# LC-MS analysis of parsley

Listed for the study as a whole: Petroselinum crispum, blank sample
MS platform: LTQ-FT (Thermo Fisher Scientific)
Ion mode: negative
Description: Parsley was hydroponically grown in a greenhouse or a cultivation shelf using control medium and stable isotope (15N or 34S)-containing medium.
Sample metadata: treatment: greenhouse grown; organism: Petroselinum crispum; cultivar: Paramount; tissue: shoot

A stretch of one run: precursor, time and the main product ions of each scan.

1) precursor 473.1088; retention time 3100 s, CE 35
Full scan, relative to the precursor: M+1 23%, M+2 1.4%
LARGE (above 10% of base peak):
268.102, 269.080, 413.228
SMALL (below 10%):
270.160, 311.135, 323.159

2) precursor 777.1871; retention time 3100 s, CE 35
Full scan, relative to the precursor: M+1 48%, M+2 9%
LARGE (above 10% of base peak):
733.123
SMALL (below 10%):
657.453, 758.397, 759.279

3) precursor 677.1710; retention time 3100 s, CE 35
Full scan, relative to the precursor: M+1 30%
LARGE (above 10% of base peak):
635.078
SMALL (below 10%):
503.351, 593.407, 619.340, 633.282, 637.255, 646.393, 649.357, 660.285, 661.325

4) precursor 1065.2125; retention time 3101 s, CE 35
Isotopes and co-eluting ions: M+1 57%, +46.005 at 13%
LARGE (above 10% of base peak):
371.433, 401.198, 480.433, 539.504, 581.561, 627.198, 693.474, 825.070, 885.242, 889.585, 921.457, 933.050, 962.337, 1002.536, 1017.238, 1021.178, 1047.445
SMALL (below 10%):
855.838

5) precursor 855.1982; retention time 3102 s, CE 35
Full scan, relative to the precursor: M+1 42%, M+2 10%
LARGE (above 10% of base peak):
417.124, 485.177, 545.432, 548.225, 563.457, 591.228, 623.102, 652.207, 679.373, 699.347, 769.365, 775.538, 794.534, 795.595, 810.899, 811.564, 836.390, 837.312

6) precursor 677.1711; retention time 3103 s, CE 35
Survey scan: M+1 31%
LARGE (above 10% of base peak):
634.347, 635.216
SMALL (below 10%):
503.318, 592.448, 593.295, 619.290, 633.319, 637.209, 646.146, 660.497, 661.352

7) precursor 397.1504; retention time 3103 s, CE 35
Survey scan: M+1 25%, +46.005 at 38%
LARGE (above 10% of base peak):
193.129, 235.163, 309.125, 336.769, 353.248, 355.248, 379.179
SMALL (below 10%):
253.122, 258.813, 276.111, 289.317, 297.257, 299.178, 311.305, 313.246, 317.267, 335.141, 382.421

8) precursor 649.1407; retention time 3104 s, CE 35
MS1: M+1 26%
LARGE (above 10% of base peak):
298.982, 471.501, 472.409, 473.344, 503.167, 562.786, 586.440, 587.359, 588.275, 589.210, 604.337, 605.291, 606.536, 607.217, 613.323, 630.152, 631.268
SMALL (below 10%):
626.786

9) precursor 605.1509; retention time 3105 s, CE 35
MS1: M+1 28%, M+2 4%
LARGE (above 10% of base peak):
269.136, 473.181, 545.160, 563.188
SMALL (below 10%):
311.123, 443.243, 455.220

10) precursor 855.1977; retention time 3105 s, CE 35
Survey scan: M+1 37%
LARGE (above 10% of base peak):
473.320, 537.344, 545.053, 548.416, 563.506, 591.359, 621.260, 623.230, 679.269, 681.301, 699.125, 707.455, 769.695, 794.763, 802.724, 810.457, 811.311, 813.238

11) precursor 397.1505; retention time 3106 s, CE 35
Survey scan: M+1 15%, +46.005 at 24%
LARGE (above 10% of base peak):
193.182, 235.110, 337.215, 379.306
SMALL (below 10%):
178.049, 216.974, 259.227, 265.235, 268.231, 276.937, 309.060, 311.093, 353.187, 360.066, 367.756, 369.185, 369.854, 382.134

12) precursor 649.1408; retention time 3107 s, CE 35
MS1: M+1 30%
LARGE (above 10% of base peak):
471.345, 472.345, 473.461, 481.207, 485.061, 503.189, 544.377, 587.323, 588.227, 589.367, 604.204, 605.207, 606.392, 607.209, 613.325, 619.175, 630.366, 631.309
